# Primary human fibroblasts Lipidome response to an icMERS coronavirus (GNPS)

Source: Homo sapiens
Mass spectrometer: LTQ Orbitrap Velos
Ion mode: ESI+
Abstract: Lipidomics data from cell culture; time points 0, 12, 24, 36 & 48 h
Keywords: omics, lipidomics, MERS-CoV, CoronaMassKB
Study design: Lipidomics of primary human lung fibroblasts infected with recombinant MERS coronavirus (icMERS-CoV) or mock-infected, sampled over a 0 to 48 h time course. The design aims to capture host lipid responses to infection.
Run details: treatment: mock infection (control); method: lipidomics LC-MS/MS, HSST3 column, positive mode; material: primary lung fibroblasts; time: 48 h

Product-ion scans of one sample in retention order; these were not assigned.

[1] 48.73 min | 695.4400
137.0957:5%
184.0731:37%
185.0769:10%
186.0774:8%
193.1582:9%
221.1531:49%
227.2003:12%
228.2036:9%
255.2315:12%
256.2348:12%
257.2377:5%
307.1091:5%
363.1713:78%
419.2338:70%
474.2889:5%
475.2968:19%
495.2655:6%
509.2441:8%
527.2545:62%
535.2965:12%
551.3273:4%
555.3218:8%
583.3172:100%
591.3589:17%
611.3857:8%
639.3793:66%
647.4204:16%
695.4409:21%

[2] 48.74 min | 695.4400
363.3130:4%
419.2795:11%
475.3484:12%
583.3795:13%
639.4450:100%
647.5059:28%
677.6124:4%

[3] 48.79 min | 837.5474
227.2230:4%
651.6188:12%
652.6572:100%
706.7144:3%
739.7781:4%
752.6520:68%
777.7438:4%
778.8270:6%
819.8347:11%

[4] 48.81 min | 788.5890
184.0155:39%
601.5897:7%
602.5856:9%
603.5925:100%
647.6440:15%
729.5742:7%
730.6285:16%
732.5477:3%
770.7236:8%
771.6887:7%

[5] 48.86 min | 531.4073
111.0646:5%
167.1279:3%
185.1625:3%
273.1750:42%
291.1655:31%
345.2164:100%
475.3658:5%
512.3499:3%
513.4517:63%

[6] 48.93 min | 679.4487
184.0730:27%
185.0768:6%
250.2523:9%
262.2526:87%
280.2631:9%
439.2026:11%
440.2062:19%
455.1972:6%
456.2000:9%
494.2528:6%
495.2650:13%
496.2681:31%
502.4976:3%
511.2600:42%
512.2630:100%
550.3159:8%
552.3307:13%
567.3221:20%
568.3257:87%
606.3769:7%
624.3883:27%
662.4395:6%

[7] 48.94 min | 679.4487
262.3281:5%
500.6043:8%
567.4847:5%
568.4493:14%
608.5358:5%
623.6321:24%
624.5057:100%
625.1287:6%

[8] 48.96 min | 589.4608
193.0805:3%
239.2776:4%
247.2414:4%
253.2840:4%
305.3339:4%
313.3474:8%
319.3276:4%
323.3089:4%
325.3163:8%
327.3446:6%
339.3001:24%
353.4117:5%
475.5606:4%
489.3200:4%
501.6928:3%
515.5927:6%
528.7783:5%
529.6633:10%
530.8820:3%
531.5103:46%
532.6226:7%
533.4872:13%
543.7031:8%
553.4635:9%
557.6726:5%
570.6320:10%
571.6012:100%
572.6661:10%

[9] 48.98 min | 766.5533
184.0318:100%
184.9623:5%
336.4161:7%
341.3660:4%
355.4089:3%
372.3992:15%
373.4478:11%
375.3412:5%
543.6188:3%
583.5633:9%
608.6182:6%
623.4259:6%
625.6216:78%
662.7581:3%
668.7087:5%
679.6295:49%
680.6686:4%
692.5463:4%
705.7946:5%
706.9038:7%
707.5820:67%
708.7450:13%
721.7279:4%
723.5325:5%
731.4543:7%
747.7990:7%
748.8335:31%
749.6689:56%

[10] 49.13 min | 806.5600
184.0334:100%
185.0240:27%
186.0870:10%
621.6127:4%
665.6139:19%
719.6271:3%
747.6024:5%
788.7911:12%

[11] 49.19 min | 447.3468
85.1103:10%
99.0944:11%
141.0737:57%
149.0423:6%
289.0947:100%
289.7858:4%
307.2115:29%
429.4415:5%
431.1034:6%

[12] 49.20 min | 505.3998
277.2582:4%
333.2603:3%
337.2902:3%
393.3839:4%
431.5128:3%
432.3726:3%
445.4844:8%
447.4649:10%
449.4329:8%
470.4726:3%
473.4955:4%
475.4687:5%
477.5299:3%
487.4718:100%
488.5220:9%
497.0000:9%

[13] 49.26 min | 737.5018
146.9816:10%
184.0730:100%
185.0768:13%
554.4899:56%
596.4772:7%
678.4811:21%

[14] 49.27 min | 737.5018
183.9955:11%
185.0842:4%
482.4014:5%
483.4110:5%
551.6472:6%
552.5902:42%
554.6356:5%
595.4905:3%
596.5637:34%
661.5829:6%
677.3953:11%
678.5564:100%
679.5830:9%
681.4962:3%
718.8611:4%
719.7333:14%
720.7076:4%

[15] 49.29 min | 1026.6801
255.2780:11%
256.2756:4%
283.3272:4%
354.1816:6%
402.3063:5%
497.5503:6%
520.6262:5%
521.6217:17%
522.6892:28%
539.7054:5%
540.6877:5%
553.6060:4%
597.5504:4%
599.7155:7%
639.6270:4%
701.8722:4%
702.6799:6%
778.8577:4%
833.9406:5%
846.8011:15%
849.9254:5%
863.7437:8%
864.8896:15%
884.4723:8%
983.2191:4%
992.0682:5%
1008.8364:100%
1009.9137:15%

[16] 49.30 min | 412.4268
151.1999:4%
171.0950:6%
184.2221:4%
215.2545:4%
227.2459:4%
281.0878:5%
301.2552:54%
302.1310:9%
312.3838:14%
314.3336:8%
324.4023:9%
342.7915:6%
349.3839:5%
353.4131:5%
354.3896:10%
356.4124:13%
364.7948:4%
370.4504:20%
393.8817:33%
395.3651:100%
396.0172:11%

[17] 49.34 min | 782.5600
184.0273:100%
184.9897:25%
186.0205:6%
641.5718:8%
723.5056:10%

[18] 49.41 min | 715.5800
184.0647:100%
531.5957:3%
655.5269:28%
656.5221:16%
697.6566:19%

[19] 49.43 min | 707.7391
184.0731:100%
185.0767:33%
186.0774:23%
354.3723:22%

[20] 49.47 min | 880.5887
184.0144:100%
283.2465:25%
284.1917:11%
287.0615:41%
309.3383:30%
415.4448:7%
522.4564:9%
575.5762:7%
614.6886:7%
625.6039:31%
652.7158:7%
695.5405:8%
716.4832:7%
719.2168:6%
752.5010:18%
793.6310:18%
804.5956:11%
806.8237:10%
820.7860:9%
822.7302:9%
828.4307:7%
845.9359:14%
847.8158:7%
848.6837:19%
850.5084:7%
862.9042:61%
863.8256:14%
871.7815:9%

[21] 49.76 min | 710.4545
106.8830:5%
109.1012:6%
120.9657:16%
133.0854:4%
164.0081:27%
184.0728:100%
185.0764:13%
186.0771:6%
227.2005:5%
262.2531:9%
269.2446:7%
309.2844:5%
311.2942:6%
375.8761:4%
547.4688:23%
569.4530:27%
597.3148:4%
598.3060:4%
647.4190:12%
654.3693:8%
655.9871:4%
692.5892:4%

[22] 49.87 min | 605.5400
265.2541:15%
266.2533:14%
267.2197:3%
321.2585:4%
322.3793:5%
530.5942:4%
549.3738:100%
587.6524:3%

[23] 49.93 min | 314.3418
296.3880:100%

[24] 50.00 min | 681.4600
262.2513:4%
281.2469:3%
419.1958:5%
437.1871:3%
438.1900:11%
439.1938:9%
440.2067:4%
441.2081:4%
475.2600:17%
493.2493:9%
494.2521:45%
495.2560:59%
496.2678:9%
497.2714:14%
549.3109:7%
550.3153:43%
551.3177:100%
569.2946:4%
606.3798:6%
607.3802:37%
625.3602:8%
663.4429:5%

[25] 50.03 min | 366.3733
97.1052:6%
111.1446:7%
125.1293:4%
142.0819:3%
156.1293:8%
170.1921:9%
184.1210:16%
198.2453:26%
212.1849:48%
226.2148:67%
240.2524:88%
254.2509:84%
254.8574:6%
268.2675:96%
282.2681:100%
283.0476:4%
296.3045:97%
310.3227:99%
324.3462:17%
330.1508:3%
338.4080:4%
348.3967:22%
349.3553:8%

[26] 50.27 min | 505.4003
283.1430:4%
337.4177:8%
347.4261:3%
351.3902:3%
417.3040:4%
431.7753:3%
445.2594:4%
447.5151:8%
449.5097:11%
473.5352:12%
486.7075:3%
487.5883:100%
488.4761:16%

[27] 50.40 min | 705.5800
184.0046:100%
185.0013:23%
186.0336:5%
686.6550:8%
687.6400:10%

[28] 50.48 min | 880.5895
183.9989:100%
283.2119:5%
529.3214:5%
583.5566:10%
584.5587:6%
598.6598:5%
603.6837:10%
614.6766:28%
624.6773:7%
625.6594:59%
640.8109:7%
695.7489:9%
741.9148:7%
742.8895:5%
768.6931:9%
786.9091:6%
804.7531:6%
806.7327:6%
812.1414:5%
820.8463:9%
821.7332:9%
822.7922:20%
844.8950:9%
845.7842:11%
846.8978:7%
848.8221:15%
862.6465:66%
863.4799:12%

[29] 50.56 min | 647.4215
479.2346:6%
535.2970:53%
591.3596:100%
647.4222:90%

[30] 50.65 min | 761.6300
184.0559:88%
185.2140:10%
281.0750:6%
282.1196:8%
283.1486:8%
309.2998:6%
430.1878:6%
431.4102:7%
432.3593:4%
505.2756:9%
506.4766:5%
507.2178:7%
543.5458:4%
576.5328:100%
609.9690:8%
620.7510:7%
635.0345:4%
651.6370:5%
661.8843:3%
663.6188:3%
679.8008:4%
701.7883:4%
703.0339:5%
703.7913:12%
718.6274:6%
731.9899:5%
743.8462:31%
744.8090:4%

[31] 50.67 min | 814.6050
183.9481:7%
283.3235:5%
627.6227:19%
628.6798:23%
629.6266:100%
673.7078:5%
716.6351:4%
755.6638:4%
756.7297:4%
796.8584:4%

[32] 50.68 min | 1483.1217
703.6660:48%
780.6549:78%
794.6661:8%
963.7177:100%

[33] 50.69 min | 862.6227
520.5931:35%
538.6031:9%
677.7445:9%
700.6968:3%
730.7073:4%
731.7169:17%
745.6566:3%
844.7328:100%

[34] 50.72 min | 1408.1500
686.8289:3%
703.7111:66%
704.7006:100%
705.7157:45%
718.7356:4%
886.7864:40%
887.7709:73%
888.7571:43%

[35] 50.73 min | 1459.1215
703.6879:49%
717.6991:3%
756.0905:4%
756.7013:74%
770.6799:8%
939.7633:100%

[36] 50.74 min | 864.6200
520.5751:10%
521.5999:12%
522.5999:11%
539.6914:3%
540.5709:6%
679.6356:21%
733.5095:3%
752.8367:4%
806.7167:13%
846.7240:100%
847.7861:10%

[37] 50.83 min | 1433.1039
703.6957:53%
730.6613:75%
744.6907:9%
913.7157:100%

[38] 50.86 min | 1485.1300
703.7107:46%
704.7103:46%
705.7019:13%
780.7247:55%
781.7158:79%
782.7120:44%
794.7445:5%
795.6915:8%
796.7581:4%
963.7776:62%
964.7966:100%
965.7756:63%

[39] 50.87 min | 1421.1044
703.6873:56%
717.8159:5%
718.6865:74%
732.6902:7%
901.6976:100%

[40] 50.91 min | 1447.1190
703.6576:55%
744.6426:79%
758.6611:8%
927.7057:100%

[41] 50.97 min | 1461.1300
703.7425:35%
704.7186:40%
705.7454:19%
718.8034:4%
730.6956:9%
731.7294:6%
756.7158:50%
757.6892:76%
758.6703:36%
770.7808:4%
771.7230:8%
772.7739:4%
939.7371:48%
940.7889:100%
941.7596:48%

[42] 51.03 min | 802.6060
95.0858:6%
105.0700:3%
109.1012:4%
124.9997:5%
131.0856:3%
146.9817:100%
184.0732:95%
193.0371:24%
313.2736:12%
444.2180:7%
445.2227:6%
487.2203:5%
597.4877:10%
619.4688:56%

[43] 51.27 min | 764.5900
184.0478:18%
577.6125:5%
578.6028:8%
579.6234:37%
623.5772:100%
706.6499:7%

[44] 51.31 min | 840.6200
184.0562:6%
653.6895:10%
654.7296:19%
655.6741:100%
781.7087:4%
822.6300:5%

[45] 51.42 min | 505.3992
298.3622:13%
393.4183:3%
418.4240:8%
431.5252:4%
445.5306:4%
447.4617:8%
449.3395:18%
459.5223:7%
463.4801:3%
469.5276:8%
473.5745:14%
475.5205:99%
476.3280:3%
477.5482:4%
486.8085:9%
487.5205:100%
488.3977:10%

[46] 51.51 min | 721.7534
184.0730:100%
185.0766:26%
186.0773:18%
198.0885:4%

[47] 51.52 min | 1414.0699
706.6825:81%
707.6542:100%
708.6343:34%
720.6788:12%
721.6503:13%
722.6628:5%
889.6750:4%
890.7173:7%
1354.1033:4%
1355.2037:3%

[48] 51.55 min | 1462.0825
706.6791:89%
707.6766:42%
720.6769:11%
721.7455:6%
756.6758:100%
757.6906:54%
770.7056:15%
771.7140:8%
889.7285:7%
939.7678:6%
940.7749:4%
1403.2635:4%
1404.2899:5%

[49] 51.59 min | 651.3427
277.3115:7%
295.3304:62%
322.0920:34%
591.7384:3%
594.5292:5%
595.4838:8%
632.8859:9%
634.3010:100%

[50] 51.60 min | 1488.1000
706.6596:95%
707.6707:14%
720.6842:12%
730.6209:4%
731.6919:6%
744.6584:12%
756.6414:5%
757.6821:5%
780.6855:12%
781.7958:22%
782.7147:100%
796.7905:14%
889.7887:6%
965.7965:6%
1429.2557:7%

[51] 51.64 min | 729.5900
184.0559:100%
376.4138:5%
545.6052:5%
546.5707:4%
669.5297:45%
670.5652:36%
711.7053:17%
